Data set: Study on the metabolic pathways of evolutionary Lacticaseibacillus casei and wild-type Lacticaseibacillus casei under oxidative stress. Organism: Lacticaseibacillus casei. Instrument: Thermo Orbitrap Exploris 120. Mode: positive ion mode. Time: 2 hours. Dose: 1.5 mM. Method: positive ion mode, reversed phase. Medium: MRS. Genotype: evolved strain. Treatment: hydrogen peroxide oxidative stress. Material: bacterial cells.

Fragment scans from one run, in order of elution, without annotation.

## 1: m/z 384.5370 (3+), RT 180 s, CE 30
|m/e|relative abundance|
|:---|:---|
|628.2955|21|
|500.2363|21|
|363.1778|44|
|315.1519|31|
|314.6512|100|
|296.1607|21|
|266.1244|26|
|236.6244|23|
|217.1182|20|
|183.1491|21|

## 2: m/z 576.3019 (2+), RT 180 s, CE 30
|m/e|relative abundance|
|:---|:---|
|838.4304|15|
|628.2956|18|
|573.3146|17|
|419.7199|12|
|363.1774|36|
|314.6510|38|
|314.1709|100|
|266.1246|22|
|235.1189|20|
|217.1183|54|

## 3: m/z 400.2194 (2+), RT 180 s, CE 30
|m/e|relative abundance|
|:---|:---|
|671.3708|27|
|600.3347|20|
|430.2294|100|
|412.2187|20|
|260.1605|27|
|242.1497|22|
|155.0814|32|
|129.0658|71|
|101.0709|96|
|86.0964|36|

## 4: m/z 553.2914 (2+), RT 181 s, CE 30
|m/e|relative abundance|
|:---|:---|
|822.4297|100|
|821.4266|45|
|765.4070|77|
|764.4055|51|
|668.3544|65|
|667.3520|81|
|383.2073|63|
|382.7059|48|
|157.0972|27|
|129.1023|92|

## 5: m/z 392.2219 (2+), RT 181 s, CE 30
|m/e|relative abundance|
|:---|:---|
|656.3823|11|
|655.3774|36|
|584.3400|36|
|415.2377|17|
|414.2346|100|
|244.1654|25|
|155.0814|12|
|129.0658|60|
|101.0709|83|
|86.0964|26|

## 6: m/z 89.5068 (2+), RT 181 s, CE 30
|m/e|relative abundance|
|:---|:---|
|131.9742|7|
|113.9636|37|
|98.5120|14|
|89.5068|16|
|87.0040|89|
|82.9966|6|
|77.9987|100|
|68.9937|6|
|44.0495|46|
|42.0339|12|

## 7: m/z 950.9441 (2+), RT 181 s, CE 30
|m/e|relative abundance|
|:---|:---|
|1646.7458|23|
|1645.7616|40|
|1532.7084|13|
|1475.6899|15|
|1307.5975|16|
|1122.5189|18|
|1007.4901|27|
|872.4074|70|
|871.9091|100|
|823.3826|17|

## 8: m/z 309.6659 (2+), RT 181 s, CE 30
|m/e|relative abundance|
|:---|:---|
|414.2347|44|
|301.1871|27|
|244.1655|35|
|226.1547|12|
|207.6208|17|
|177.1022|95|
|171.0765|13|
|120.0807|100|
|86.0600|14|
|70.0651|12|

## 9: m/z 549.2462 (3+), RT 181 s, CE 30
|m/e|relative abundance|
|:---|:---|
|733.8487|63|
|705.8422|54|
|705.3391|91|
|695.3808|81|
|679.8277|68|
|648.3300|64|
|647.8281|100|
|604.3135|59|
|380.1941|73|
|173.0555|80|

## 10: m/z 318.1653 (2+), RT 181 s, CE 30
|m/e|relative abundance|
|:---|:---|
|430.2292|24|
|260.1604|30|
|242.1497|19|
|177.1022|94|
|171.0764|39|
|143.0815|13|
|128.0706|16|
|120.0807|100|
|86.0600|46|
|70.0651|26|

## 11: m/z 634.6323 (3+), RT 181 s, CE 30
|m/e|relative abundance|
|:---|:---|
|821.4259|16|
|694.8235|16|
|694.3252|44|
|693.8231|57|
|430.2294|100|
|412.2193|18|
|357.1770|23|
|260.1606|24|
|260.1240|38|
|171.0765|24|

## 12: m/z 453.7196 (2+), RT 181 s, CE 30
|m/e|relative abundance|
|:---|:---|
|663.3097|80|
|536.2533|28|
|535.2514|100|
|511.2509|65|
|414.1975|44|
|339.1657|30|
|268.1285|51|
|244.1290|57|
|155.0814|47|
|127.0866|38|

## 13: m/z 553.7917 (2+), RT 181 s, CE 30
|m/e|relative abundance|
|:---|:---|
|822.4277|40|
|821.4263|100|
|765.4061|31|
|764.4036|71|
|668.3558|31|
|667.3525|99|
|383.2070|31|
|382.7060|76|
|157.0971|34|
|129.1023|91|

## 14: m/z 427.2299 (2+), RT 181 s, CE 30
|m/e|relative abundance|
|:---|:---|
|725.3940|25|
|612.3464|30|
|443.2437|17|
|442.2408|100|
|425.2137|14|
|363.2009|22|
|284.1606|16|
|171.0764|73|
|143.0815|13|
|101.0709|25|

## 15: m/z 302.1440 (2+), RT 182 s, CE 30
|m/e|relative abundance|
|:---|:---|
|320.1278|17|
|263.1062|36|
|213.1598|18|
|185.1649|66|
|159.1128|100|
|123.1168|19|
|102.0913|76|
|86.0965|72|
|72.0808|44|
|70.0652|27|

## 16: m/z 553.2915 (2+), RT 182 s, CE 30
|m/e|relative abundance|
|:---|:---|
|822.4281|36|
|821.4270|81|
|765.4083|27|
|764.4047|71|
|668.3551|31|
|667.3527|100|
|383.2071|30|
|382.7062|81|
|157.0971|34|
|129.1022|82|

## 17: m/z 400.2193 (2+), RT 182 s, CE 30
|m/e|relative abundance|
|:---|:---|
|671.3724|26|
|600.3358|24|
|430.2294|100|
|260.1603|30|
|242.1496|25|
|155.0816|47|
|129.0659|73|
|127.0866|23|
|101.0709|96|
|86.0964|41|

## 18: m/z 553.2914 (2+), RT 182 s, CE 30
|m/e|relative abundance|
|:---|:---|
|822.4288|31|
|821.4264|69|
|764.4045|64|
|668.3552|29|
|667.3525|100|
|383.2073|26|
|382.7061|70|
|157.0969|29|
|129.1022|82|
|127.0866|26|

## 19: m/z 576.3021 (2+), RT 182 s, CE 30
|m/e|relative abundance|
|:---|:---|
|904.4621|22|
|871.4071|18|
|807.4106|20|
|570.2995|36|
|485.2360|41|
|484.7345|100|
|452.7354|21|
|436.2079|18|
|407.6974|48|
|159.1128|38|

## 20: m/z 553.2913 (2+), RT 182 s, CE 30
|m/e|relative abundance|
|:---|:---|
|822.4311|26|
|821.4258|64|
|764.4050|60|
|668.3550|28|
|667.3521|100|
|383.2075|24|
|382.7060|73|
|157.0971|28|
|129.1023|81|
|127.0867|27|

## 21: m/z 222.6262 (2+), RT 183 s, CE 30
|m/e|relative abundance|
|:---|:---|
|173.1284|31|
|144.0807|13|
|135.5942|20|
|130.0498|62|
|120.0807|21|
|115.0866|19|
|86.0965|13|
|84.0444|56|
|72.0807|17|
|70.0651|100|

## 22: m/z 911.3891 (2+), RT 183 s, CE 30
|m/e|relative abundance|
|:---|:---|
|1257.5524|73|
|1194.5544|37|
|1193.5540|100|
|958.4405|81|
|894.4418|78|
|436.1825|51|
|408.1877|40|
|397.1715|58|
|333.1558|35|
|300.1189|77|

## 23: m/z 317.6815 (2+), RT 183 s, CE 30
|m/e|relative abundance|
|:---|:---|
|244.1290|33|
|177.1021|29|
|171.0763|55|
|143.0813|29|
|136.0757|48|
|129.1021|30|
|120.0808|31|
|86.0964|28|
|86.0600|100|
|70.0651|52|

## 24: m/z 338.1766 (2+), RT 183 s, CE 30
|m/e|relative abundance|
|:---|:---|
|471.2555|19|
|414.2349|17|
|301.1868|22|
|236.1316|25|
|226.1547|20|
|177.1022|70|
|129.1021|26|
|120.0807|100|
|86.0964|21|
|86.0600|20|

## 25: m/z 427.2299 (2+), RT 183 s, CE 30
|m/e|relative abundance|
|:---|:---|
|726.3964|11|
|613.3492|11|
|443.2434|26|
|442.2404|27|
|363.7020|9|
|244.1290|100|
|172.0799|8|
|171.0763|30|
|147.0764|15|
|101.0708|10|

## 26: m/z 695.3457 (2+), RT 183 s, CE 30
|m/e|relative abundance|
|:---|:---|
|1203.5753|41|
|937.4547|37|
|936.4528|98|
|908.4577|44|
|669.3309|37|
|513.2416|33|
|454.2295|90|
|357.1767|38|
|197.1033|29|
|187.1077|100|

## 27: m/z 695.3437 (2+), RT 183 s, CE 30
|m/e|relative abundance|
|:---|:---|
|1203.5748|33|
|937.4531|39|
|936.4540|100|
|908.4570|44|
|721.3519|32|
|669.3313|37|
|454.2295|89|
|357.1767|40|
|197.1033|34|
|187.1077|96|

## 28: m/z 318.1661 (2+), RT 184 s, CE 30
|m/e|relative abundance|
|:---|:---|
|201.1233|17|
|187.0713|54|
|173.1284|45|
|159.0764|100|
|143.1179|14|
|141.0659|45|
|132.1019|35|
|86.0964|32|
|86.0601|27|
|70.0652|18|

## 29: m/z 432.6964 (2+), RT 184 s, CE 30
|m/e|relative abundance|
|:---|:---|
|717.3305|25|
|547.2617|50|
|519.2675|100|
|345.1714|29|
|318.1297|44|
|316.6612|85|
|171.0764|45|
|148.0605|47|
|130.0500|27|
|102.0549|32|

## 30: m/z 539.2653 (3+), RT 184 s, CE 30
|m/e|relative abundance|
|:---|:---|
|704.3483|37|
|694.8501|38|
|643.3422|82|
|528.3166|43|
|383.1925|100|
|372.2263|41|
|301.1877|40|
|295.6560|47|
|244.1653|39|
|171.0765|36|

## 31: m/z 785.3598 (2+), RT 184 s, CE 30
|m/e|relative abundance|
|:---|:---|
|1311.6006|12|
|1310.5962|26|
|1283.6077|22|
|1282.6023|44|
|1197.5112|9|
|1166.5455|14|
|1138.5487|11|
|1027.4462|11|
|260.1240|100|
|171.0763|31|

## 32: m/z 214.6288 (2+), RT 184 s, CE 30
|m/e|relative abundance|
|:---|:---|
|227.1025|6|
|185.1287|6|
|169.1329|5|
|157.1335|13|
|130.0498|40|
|127.5966|14|
|115.0866|10|
|86.0964|15|
|84.0444|39|
|70.0651|100|

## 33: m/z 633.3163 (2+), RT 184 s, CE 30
|m/e|relative abundance|
|:---|:---|
|1022.5392|21|
|896.4221|10|
|895.4814|27|
|894.4786|100|
|653.3738|10|
|554.3049|19|
|301.1139|29|
|244.0930|19|
|171.0760|10|
|133.0608|17|

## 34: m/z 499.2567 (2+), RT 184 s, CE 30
|m/e|relative abundance|
|:---|:---|
|827.3991|36|
|714.3522|54|
|657.3307|51|
|560.2791|51|
|499.2632|46|
|489.2415|51|
|414.2029|47|
|329.1693|100|
|171.0764|53|
|143.1179|64|

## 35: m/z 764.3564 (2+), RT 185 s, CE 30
|m/e|relative abundance|
|:---|:---|
|1269.5884|14|
|1268.5872|28|
|1241.5916|23|
|1240.5916|49|
|1155.5001|9|
|1124.5330|16|
|1096.5389|12|
|1084.5371|9|
|260.1239|100|
|171.0763|28|

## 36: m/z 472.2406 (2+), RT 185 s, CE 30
|m/e|relative abundance|
|:---|:---|
|454.2295|100|
|355.1611|23|
|338.1340|23|
|229.1181|71|
|209.0918|34|
|208.1079|53|
|187.1076|23|
|183.1127|27|
|181.0970|32|
|102.0549|40|

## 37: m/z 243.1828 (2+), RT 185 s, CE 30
|m/e|relative abundance|
|:---|:---|
|424.3055|12|
|303.1994|9|
|302.1960|66|
|243.1826|41|
|128.1068|4|
|123.1167|34|
|103.0947|4|
|102.0912|100|
|81.0699|6|
|62.0600|20|

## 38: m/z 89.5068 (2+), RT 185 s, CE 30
|m/e|relative abundance|
|:---|:---|
|131.9740|12|
|113.9637|37|
|98.5121|14|
|89.5068|16|
|87.5053|6|
|87.0040|93|
|77.9988|100|
|68.9936|7|
|44.0495|80|
|42.0338|13|

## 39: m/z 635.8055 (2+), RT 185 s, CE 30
|m/e|relative abundance|
|:---|:---|
|1012.4891|13|
|1011.4836|33|
|984.4929|27|
|983.4897|76|
|899.4000|6|
|898.3997|21|
|261.1272|7|
|260.1240|100|
|171.0762|26|
|143.0816|10|

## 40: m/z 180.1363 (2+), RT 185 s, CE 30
|m/e|relative abundance|
|:---|:---|
|260.1967|6|
|246.1811|25|
|229.1547|15|
|147.1127|14|
|129.1022|36|
|101.1072|6|
|86.0964|100|
|84.0808|69|
|72.0808|41|
|69.0699|12|

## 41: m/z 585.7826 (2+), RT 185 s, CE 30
|m/e|relative abundance|
|:---|:---|
|984.4584|32|
|888.4079|23|
|887.4042|67|
|830.3847|26|
|570.2988|33|
|493.2340|38|
|492.7320|100|
|415.6943|74|
|159.1127|38|
|155.0814|34|

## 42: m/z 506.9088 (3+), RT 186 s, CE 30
|m/e|relative abundance|
|:---|:---|
|674.2943|100|
|610.2930|50|
|485.2726|65|
|400.1815|47|
|382.1699|51|
|337.6497|78|
|272.1245|45|
|260.1245|47|
|171.0764|70|
|156.0770|49|

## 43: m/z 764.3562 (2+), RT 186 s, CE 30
|m/e|relative abundance|
|:---|:---|
|1271.5963|10|
|1270.5946|30|
|1269.5892|13|
|1243.5952|15|
|1242.5974|50|
|1241.5963|30|
|1126.5425|13|
|261.1272|36|
|260.1241|100|
|171.0765|34|

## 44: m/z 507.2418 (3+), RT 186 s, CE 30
|m/e|relative abundance|
|:---|:---|
|674.2930|100|
|610.2936|55|
|485.2706|62|
|382.1695|47|
|337.6496|79|
|272.1239|50|
|254.1137|48|
|213.0980|54|
|171.0764|63|
|156.0766|61|

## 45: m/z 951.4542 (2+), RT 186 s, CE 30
|m/e|relative abundance|
|:---|:---|
|1449.6736|27|
|1448.6757|50|
|1181.5532|35|
|1025.4629|29|
|778.3724|31|
|726.3510|23|
|721.3516|47|
|454.2296|100|
|357.1769|23|
|187.1075|32|

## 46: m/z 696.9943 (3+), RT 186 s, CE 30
|m/e|relative abundance|
|:---|:---|
|640.2950|64|
|543.2384|45|
|373.1711|57|
|268.1287|67|
|205.0816|84|
|187.0716|100|
|171.0765|50|
|170.0448|51|
|159.0764|58|
|155.0816|54|

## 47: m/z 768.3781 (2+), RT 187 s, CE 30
|m/e|relative abundance|
|:---|:---|
|1251.6139|27|
|1250.6129|56|
|1222.6215|27|
|984.4930|31|
|983.4908|81|
|898.4741|25|
|588.2736|28|
|553.2617|66|
|286.1395|100|
|189.0870|40|

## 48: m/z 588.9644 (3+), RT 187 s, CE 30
|m/e|relative abundance|
|:---|:---|
|821.4236|17|
|797.3925|21|
|781.8953|31|
|781.3966|76|
|780.8982|100|
|724.3741|16|
|667.3515|62|
|382.7069|22|
|245.1129|34|
|177.1022|73|

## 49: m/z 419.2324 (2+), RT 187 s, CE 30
|m/e|relative abundance|
|:---|:---|
|651.3573|54|
|623.3617|34|
|594.3358|21|
|567.3421|20|
|566.3406|82|
|244.1292|28|
|197.1035|26|
|187.1077|100|
|155.0814|48|
|127.0865|38|

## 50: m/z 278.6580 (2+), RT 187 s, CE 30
|m/e|relative abundance|
|:---|:---|
|244.1291|44|
|215.1391|19|
|157.0971|22|
|155.0814|21|
|130.0499|18|
|129.1022|100|
|86.0965|18|
|84.0444|20|
|72.0808|73|
|70.0651|83|

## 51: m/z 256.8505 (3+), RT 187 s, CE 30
|m/e|relative abundance|
|:---|:---|
|345.2382|34|
|302.1961|68|
|234.1775|21|
|202.1072|68|
|193.6399|22|
|193.1383|100|
|143.0941|62|
|123.1168|80|
|102.0913|64|
|81.0699|25|

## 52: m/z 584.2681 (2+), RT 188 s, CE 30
|m/e|relative abundance|
|:---|:---|
|415.1693|4|
|414.1584|100|
|339.1657|3|
|301.1118|6|
|244.1274|9|
|242.1136|11|
|171.0764|22|
|155.0813|4|
|143.1179|3|
|143.0816|5|

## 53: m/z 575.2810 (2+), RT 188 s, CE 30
|m/e|relative abundance|
|:---|:---|
|679.3058|55|
|509.2353|100|
|471.2195|92|
|396.1876|49|
|301.1505|59|
|285.1570|38|
|284.1240|36|
|226.1184|44|
|171.0764|55|
|143.1179|37|

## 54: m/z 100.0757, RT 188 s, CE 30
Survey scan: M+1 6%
|m/e|relative abundance|
|:---|:---|
|100.0756|100|
|100.0392|1|

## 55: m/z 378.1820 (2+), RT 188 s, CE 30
|m/e|relative abundance|
|:---|:---|
|438.1959|16|
|415.1820|38|
|318.1293|29|
|171.0764|40|
|148.0605|26|
|143.1179|100|
|130.0501|17|
|102.0549|18|
|86.0964|55|
|86.0600|37|

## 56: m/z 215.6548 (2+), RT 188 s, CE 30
|m/e|relative abundance|
|:---|:---|
|260.1968|15|
|147.1127|40|
|143.1178|55|
|130.0862|18|
|129.1022|30|
|87.0999|4|
|86.0964|100|
|84.0808|13|
|72.0808|12|
|70.0651|17|

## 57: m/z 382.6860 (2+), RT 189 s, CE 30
|m/e|relative abundance|
|:---|:---|
|488.2866|17|
|259.0746|17|
|244.1654|100|
|226.1550|15|
|217.1333|23|
|196.0603|27|
|195.0763|29|
|167.0815|44|
|129.1023|16|
|84.0808|16|

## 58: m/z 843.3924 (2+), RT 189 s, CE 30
|m/e|relative abundance|
|:---|:---|
|1175.5265|22|
|908.4117|16|
|835.3936|24|
|778.3713|45|
|681.3198|20|
|512.2544|17|
|511.2513|100|
|414.1983|51|
|268.1290|27|
|244.1291|52|

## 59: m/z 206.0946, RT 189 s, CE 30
|m/e|relative abundance|
|:---|:---|
|189.0739|100|
|188.0706|7|
|171.0639|2|
|160.0952|5|
|147.0635|31|
|146.0601|11|
|145.0844|5|
|133.0845|2|

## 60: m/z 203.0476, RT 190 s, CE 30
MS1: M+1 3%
|m/e|relative abundance|
|:---|:---|
|203.0477|7|
|157.0422|100|
|156.0388|19|

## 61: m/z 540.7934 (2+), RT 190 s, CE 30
|m/e|relative abundance|
|:---|:---|
|924.4883|25|
|853.4514|27|
|726.3969|31|
|725.3937|100|
|442.2405|27|
|425.2136|17|
|363.2008|23|
|328.1973|15|
|157.0970|30|
|129.1022|51|

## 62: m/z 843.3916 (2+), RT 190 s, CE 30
|m/e|relative abundance|
|:---|:---|
|836.3943|20|
|835.3925|22|
|779.3750|31|
|778.3724|41|
|681.3190|21|
|512.2540|45|
|511.2512|100|
|414.1984|50|
|268.1288|34|
|244.1292|62|

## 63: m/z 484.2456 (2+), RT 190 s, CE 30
|m/e|relative abundance|
|:---|:---|
|455.2625|12|
|370.1704|18|
|358.1797|10|
|357.1767|75|
|327.2039|11|
|244.1292|19|
|242.1134|36|
|188.1024|12|
|187.1076|100|
|171.0763|24|

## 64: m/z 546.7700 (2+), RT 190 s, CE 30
|m/e|relative abundance|
|:---|:---|
|679.3062|28|
|509.2344|51|
|481.2370|17|
|414.1982|88|
|339.1665|19|
|301.1514|20|
|244.1292|100|
|171.0765|35|
|147.0766|19|
|143.1180|32|

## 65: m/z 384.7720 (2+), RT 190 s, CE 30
|m/e|relative abundance|
|:---|:---|
|586.3775|11|
|585.3743|43|
|384.7720|22|
|314.6512|8|
|284.1856|8|
|234.1776|6|
|202.1073|10|
|123.1168|17|
|102.0913|100|
|86.0964|5|

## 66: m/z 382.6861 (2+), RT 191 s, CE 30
|m/e|relative abundance|
|:---|:---|
|245.1688|43|
|244.1655|100|
|217.1338|23|
|196.0604|26|
|195.0762|32|
|167.0814|51|
|147.1126|21|
|129.1022|24|
|102.0548|16|
|84.0807|23|

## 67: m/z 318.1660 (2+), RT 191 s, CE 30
|m/e|relative abundance|
|:---|:---|
|219.1338|51|
|201.1233|51|
|173.1284|61|
|171.0762|32|
|159.0764|37|
|132.1019|60|
|86.0964|100|
|86.0600|65|
|72.0808|44|
|70.0651|34|

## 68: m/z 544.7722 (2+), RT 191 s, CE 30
|m/e|relative abundance|
|:---|:---|
|771.3989|91|
|714.3782|52|
|643.3404|76|
|528.3150|48|
|442.7269|100|
|260.1240|74|
|177.1021|85|
|171.0763|87|
|143.0814|46|
|120.0807|63|

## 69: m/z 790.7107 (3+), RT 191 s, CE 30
|m/e|relative abundance|
|:---|:---|
|1236.5635|38|
|898.4013|38|
|323.2078|28|
|301.1504|64|
|244.1290|100|
|242.1140|32|
|226.1185|48|
|171.0766|49|
|169.1337|36|
|169.0974|33|

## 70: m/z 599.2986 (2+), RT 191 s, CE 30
|m/e|relative abundance|
|:---|:---|
|973.4829|39|
|972.4774|100|
|655.3406|99|
|535.7704|31|
|535.2692|62|
|486.7421|41|
|414.2349|85|
|171.0764|39|
|155.0812|23|
|127.0867|28|

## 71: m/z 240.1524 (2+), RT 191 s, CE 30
|m/e|relative abundance|
|:---|:---|
|253.1294|8|
|251.1501|43|
|235.1195|9|
|234.1234|18|
|223.1552|10|
|166.0610|32|
|116.0705|11|
|110.0712|19|
|86.0964|100|
|70.0651|12|

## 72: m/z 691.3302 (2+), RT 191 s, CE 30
|m/e|relative abundance|
|:---|:---|
|554.2640|34|
|553.2633|51|
|537.2341|100|
|525.2505|60|
|513.2678|36|
|485.2747|40|
|462.2012|39|
|286.1398|73|
|189.0871|66|
|171.0765|68|

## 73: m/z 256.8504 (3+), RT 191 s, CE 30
|m/e|relative abundance|
|:---|:---|
|345.2383|22|
|302.1960|49|
|202.1074|29|
|193.6400|15|
|193.1384|69|
|164.6089|9|
|123.1168|55|
|120.0807|9|
|102.0912|100|
|81.0698|19|

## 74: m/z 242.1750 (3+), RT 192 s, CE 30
|m/e|relative abundance|
|:---|:---|
|302.1952|36|
|258.1700|61|
|225.1230|30|
|202.1073|43|
|193.1383|43|
|171.1253|69|
|140.1435|27|
|123.1168|100|
|102.0913|95|
|81.0699|31|

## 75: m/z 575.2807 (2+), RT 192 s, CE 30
|m/e|relative abundance|
|:---|:---|
|679.3084|57|
|509.2346|100|
|472.2042|79|
|471.2199|68|
|428.2152|49|
|396.1885|52|
|314.1710|89|
|302.1340|52|
|171.0766|72|
|143.1179|50|

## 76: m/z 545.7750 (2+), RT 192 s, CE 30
|m/e|relative abundance|
|:---|:---|
|885.4500|41|
|772.4033|77|
|715.3839|42|
|644.3440|50|
|443.2285|100|
|260.1241|68|
|177.1023|91|
|171.0765|99|
|143.0815|46|
|120.0808|71|

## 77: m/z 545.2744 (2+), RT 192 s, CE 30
|m/e|relative abundance|
|:---|:---|
|771.3992|89|
|714.3787|51|
|643.3405|65|
|528.3149|48|
|443.2288|54|
|442.7271|98|
|177.1021|100|
|171.0764|89|
|143.0815|51|
|120.0807|69|

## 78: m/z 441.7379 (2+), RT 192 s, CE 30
|m/e|relative abundance|
|:---|:---|
|341.1820|21|
|313.1870|25|
|244.1292|45|
|242.1134|46|
|188.1076|11|
|187.1077|100|
|171.0764|18|
|155.0816|48|
|127.0865|36|
|101.0709|42|

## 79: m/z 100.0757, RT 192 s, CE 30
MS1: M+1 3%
|m/e|relative abundance|
|:---|:---|
|100.0756|100|
|100.0397|1|

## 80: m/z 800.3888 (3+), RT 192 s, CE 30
|m/e|relative abundance|
|:---|:---|
|1194.5359|12|
|800.3851|16|
|621.3001|13|
|564.2770|14|
|442.2287|14|
|341.2189|15|
|274.1396|25|
|256.1289|43|
|217.1182|100|
|183.1495|26|

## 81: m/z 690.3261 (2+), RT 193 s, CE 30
|m/e|relative abundance|
|:---|:---|
|835.3936|40|
|778.3723|19|
|610.2823|32|
|553.2620|94|
|550.2620|27|
|456.2105|21|
|286.1396|100|
|268.1300|22|
|189.0869|78|
|155.0812|29|

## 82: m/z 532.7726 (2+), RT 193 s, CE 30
|m/e|relative abundance|
|:---|:---|
|665.3256|100|
|608.3029|36|
|509.2350|69|
|301.1505|54|
|244.1293|94|
|226.1187|46|
|171.0764|46|
|155.0815|77|
|129.1022|78|
|127.0866|44|

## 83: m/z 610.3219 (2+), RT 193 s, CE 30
|m/e|relative abundance|
|:---|:---|
|669.3315|100|
|612.3101|50|
|610.3207|80|
|456.2461|46|
|353.2183|36|
|286.1756|46|
|183.1492|42|
|171.0763|40|
|155.0814|70|
|127.0865|73|

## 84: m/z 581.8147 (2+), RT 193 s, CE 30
|m/e|relative abundance|
|:---|:---|
|992.5164|27|
|879.4681|24|
|612.3100|100|
|555.2885|41|
|496.7620|26|
|411.7269|33|
|353.2181|24|
|183.1491|35|
|171.0764|30|
|143.1178|26|

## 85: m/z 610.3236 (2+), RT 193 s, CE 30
|m/e|relative abundance|
|:---|:---|
|669.3314|100|
|612.3101|51|
|610.3204|45|
|456.2459|25|
|440.2398|26|
|353.2184|34|
|183.1492|40|
|171.0764|40|
|155.0815|39|
|127.0866|46|

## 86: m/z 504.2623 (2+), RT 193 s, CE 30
|m/e|relative abundance|
|:---|:---|
|665.3245|20|
|608.3036|16|
|580.3081|14|
|509.2348|35|
|244.1290|48|
|187.1076|100|
|171.0763|18|
|155.0814|42|
|129.1022|38|
|127.0866|29|

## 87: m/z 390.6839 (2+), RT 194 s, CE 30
|m/e|relative abundance|
|:---|:---|
|275.0692|17|
|247.0744|22|
|244.6468|15|
|244.1653|100|
|226.1550|17|
|217.1335|28|
|185.0920|32|
|167.0815|60|
|147.1128|19|
|129.1021|19|

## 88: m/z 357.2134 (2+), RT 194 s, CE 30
|m/e|relative abundance|
|:---|:---|
|286.1761|14|
|229.1545|100|
|226.1185|12|
|187.1076|19|
|183.1491|10|
|155.0814|11|
|129.1022|9|
|127.0864|4|
|86.0964|14|
|84.0807|4|

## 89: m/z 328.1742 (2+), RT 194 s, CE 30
|m/e|relative abundance|
|:---|:---|
|339.1659|17|
|283.1748|22|
|171.0764|29|
|147.0764|30|
|143.1178|90|
|133.0858|31|
|90.0549|44|
|89.0597|36|
|86.0964|100|
|70.0651|51|

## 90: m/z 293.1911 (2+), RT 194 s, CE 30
|m/e|relative abundance|
|:---|:---|
|402.2120|20|
|302.1961|34|
|293.1902|19|
|202.1073|78|
|193.6401|22|
|193.1383|100|
|123.1168|49|
|102.0913|72|
|86.0964|26|
|70.0651|13|

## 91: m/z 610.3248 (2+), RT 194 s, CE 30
|m/e|relative abundance|
|:---|:---|
|669.3318|87|
|612.3095|55|
|525.2719|26|
|353.2186|26|
|235.0747|100|
|207.0797|33|
|183.1491|36|
|171.0763|27|
|132.1019|27|
|127.0866|36|

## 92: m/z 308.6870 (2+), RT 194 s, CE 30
|m/e|relative abundance|
|:---|:---|
|446.2612|15|
|284.1602|18|
|171.1123|11|
|171.0764|52|
|163.1077|12|
|145.0971|19|
|143.1178|100|
|128.0705|28|
|86.0964|83|
|86.0599|10|

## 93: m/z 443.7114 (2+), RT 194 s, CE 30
|m/e|relative abundance|
|:---|:---|
|437.2402|35|
|324.1552|100|
|227.1024|67|
|217.0816|51|
|199.0716|45|
|189.0869|34|
|171.0764|89|
|126.0549|47|
|120.0655|74|
|102.0549|53|

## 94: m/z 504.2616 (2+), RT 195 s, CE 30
|m/e|relative abundance|
|:---|:---|
|666.3267|15|
|510.2374|20|
|509.2331|24|
|244.1291|46|
|188.1112|23|
|187.1076|100|
|171.0763|20|
|155.0814|43|
|129.1022|41|
|127.0865|31|

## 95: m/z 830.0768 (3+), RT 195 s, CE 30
|m/e|relative abundance|
|:---|:---|
|1277.6520|22|
|1167.5726|32|
|1167.0713|20|
|1163.6202|29|
|1162.6216|47|
|993.5184|48|
|992.5150|100|
|612.3094|41|
|555.2894|18|
|496.7603|25|

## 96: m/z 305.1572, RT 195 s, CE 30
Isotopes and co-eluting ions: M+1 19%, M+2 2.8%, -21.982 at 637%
|m/e|relative abundance|
|:---|:---|
|305.1569|100|
|202.1071|1|
|143.0941|1|
|129.1022|1|
|123.1170|1|
|120.0809|1|
|102.0914|1|
|86.0964|2|
|84.0806|1|
|70.0651|2|

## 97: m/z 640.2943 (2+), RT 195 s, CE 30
|m/e|relative abundance|
|:---|:---|
|679.3408|16|
|585.2512|68|
|509.2724|24|
|481.2777|25|
|416.1844|17|
|415.1819|100|
|396.1856|20|
|339.1639|16|
|318.1294|44|
|171.0764|53|

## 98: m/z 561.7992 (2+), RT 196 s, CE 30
|m/e|relative abundance|
|:---|:---|
|952.4846|20|
|851.4751|9|
|232.1009|27|
|231.0973|43|
|218.1215|62|
|217.1181|100|
|203.1026|11|
|187.1077|15|
|155.0816|9|
|143.1178|26|

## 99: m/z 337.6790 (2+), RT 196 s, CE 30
|m/e|relative abundance|
|:---|:---|
|261.1232|13|
|245.1322|9|
|244.1290|100|
|233.1283|19|
|227.1023|13|
|171.1127|14|
|147.0763|26|
|143.1178|92|
|130.0498|10|
|72.0808|56|

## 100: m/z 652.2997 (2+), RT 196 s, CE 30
|m/e|relative abundance|
|:---|:---|
|916.4172|35|
|898.4037|24|
|388.1829|84|
|313.1504|41|
|285.1555|30|
|242.1134|100|
|214.1185|21|
|171.0765|90|
|147.0764|72|
|143.0815|39|

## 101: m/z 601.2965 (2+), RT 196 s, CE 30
|m/e|relative abundance|
|:---|:---|
|1015.5199|23|
|902.4728|30|
|618.3246|71|
|508.2638|28|
|414.2346|100|
|285.1194|57|
|171.0763|40|
|159.0764|33|
|143.0814|24|
|141.0658|25|

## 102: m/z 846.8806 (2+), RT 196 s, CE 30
|m/e|relative abundance|
|:---|:---|
|1135.5276|24|
|1134.5260|51|
|1077.5016|29|
|1070.5239|26|
|616.2574|26|
|569.2399|23|
|559.2359|100|
|462.1837|43|
|397.1721|36|
|155.0814|31|

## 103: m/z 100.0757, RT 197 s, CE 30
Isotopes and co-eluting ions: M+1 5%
|m/e|relative abundance|
|:---|:---|
|100.0756|100|
|100.0392|1|

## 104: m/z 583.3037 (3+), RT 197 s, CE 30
|m/e|relative abundance|
|:---|:---|
|992.5189|20|
|879.4677|20|
|725.3958|26|
|613.3134|28|
|612.3098|100|
|555.2875|46|
|272.1603|22|
|183.1492|35|
|171.0762|25|
|155.0815|21|

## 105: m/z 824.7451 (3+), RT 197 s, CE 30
|m/e|relative abundance|
|:---|:---|
|1277.6500|21|
|1163.6235|31|
|1162.6206|46|
|1159.5752|25|
|1159.0758|23|
|993.5182|55|
|992.5162|100|
|612.3099|43|
|555.2892|21|
|496.7623|26|

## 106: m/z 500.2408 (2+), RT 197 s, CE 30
|m/e|relative abundance|
|:---|:---|
|497.2743|15|
|311.1711|10|
|254.1499|11|
|244.1290|55|
|242.0774|13|
|187.1076|100|
|169.1334|13|
|155.0814|66|
|145.0609|18|
|127.0865|42|

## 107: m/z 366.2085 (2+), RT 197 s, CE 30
|m/e|relative abundance|
|:---|:---|
|619.3262|7|
|618.3246|23|
|415.2381|9|
|414.2345|49|
|301.1867|7|
|244.1654|18|
|171.0764|5|
|120.0807|18|
|86.0963|100|
|86.0599|5|

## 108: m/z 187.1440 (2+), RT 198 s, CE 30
|m/e|relative abundance|
|:---|:---|
|260.1967|20|
|243.1701|12|
|147.1127|12|
|146.0600|24|
|144.0806|4|
|129.1022|30|
|87.0997|5|
|86.0964|100|
|84.0807|51|
|69.0699|6|

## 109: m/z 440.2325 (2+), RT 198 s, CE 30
|m/e|relative abundance|
|:---|:---|
|454.2295|22|
|357.1771|23|
|268.1658|18|
|256.1289|26|
|240.1701|18|
|187.1076|85|
|183.1492|59|
|173.0922|26|
|155.0815|100|
|127.0866|61|

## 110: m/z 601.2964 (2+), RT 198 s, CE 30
|m/e|relative abundance|
|:---|:---|
|903.4572|30|
|731.4063|26|
|618.3247|67|
|508.7570|36|
|414.2346|100|
|286.1021|25|
|285.1197|33|
|171.0764|42|
|159.0764|32|
|143.0815|29|

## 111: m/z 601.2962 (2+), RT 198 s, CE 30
|m/e|relative abundance|
|:---|:---|
|903.4595|37|
|846.4382|25|
|731.4091|31|
|618.3243|68|
|508.7566|40|
|414.2347|100|
|286.1028|30|
|171.0764|43|
|159.0764|34|
|143.0815|32|

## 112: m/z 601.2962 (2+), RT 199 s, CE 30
|m/e|relative abundance|
|:---|:---|
|903.4573|45|
|846.4351|29|
|731.4089|33|
|618.3240|67|
|508.7560|49|
|414.2345|100|
|286.1035|39|
|171.0763|42|
|159.0763|34|
|143.0815|32|

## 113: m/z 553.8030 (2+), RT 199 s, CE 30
|m/e|relative abundance|
|:---|:---|
|937.4910|28|
|936.4863|74|
|920.4890|28|
|835.4799|48|
|244.1293|48|
|187.1075|71|
|169.1335|21|
|155.0815|85|
|143.1177|100|
|127.0865|64|

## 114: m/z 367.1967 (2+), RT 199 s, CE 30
|m/e|relative abundance|
|:---|:---|
|415.2378|15|
|155.0697|28|
|133.0859|46|
|131.0702|29|
|111.0440|74|
|99.0441|37|
|89.0596|100|
|87.0440|99|
|86.0964|70|
|83.0492|19|

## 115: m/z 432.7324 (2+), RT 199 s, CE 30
|m/e|relative abundance|
|:---|:---|
|594.3076|29|
|593.3041|100|
|576.2780|55|
|254.1500|18|
|226.1547|18|
|226.1186|23|
|169.1336|36|
|155.0814|62|
|127.0866|38|
|101.0707|24|

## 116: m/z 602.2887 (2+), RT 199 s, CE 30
|m/e|relative abundance|
|:---|:---|
|903.4574|47|
|846.4364|31|
|731.4085|30|
|618.3248|63|
|508.7559|46|
|414.2346|100|
|286.1038|44|
|171.0764|44|
|159.0764|32|
|143.0815|33|

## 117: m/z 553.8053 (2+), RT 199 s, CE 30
|m/e|relative abundance|
|:---|:---|
|936.4872|66|
|835.4816|42|
|706.3554|36|
|272.1607|27|
|244.1290|60|
|187.1075|71|
|169.1336|45|
|155.0814|97|
|143.1178|100|
|127.0865|66|

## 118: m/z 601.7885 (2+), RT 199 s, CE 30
|m/e|relative abundance|
|:---|:---|
|903.4581|46|
|846.4352|35|
|731.4094|33|
|618.3243|68|
|508.7554|54|
|414.2345|100|
|286.1030|43|
|171.0764|38|
|159.0763|26|
|143.0814|33|
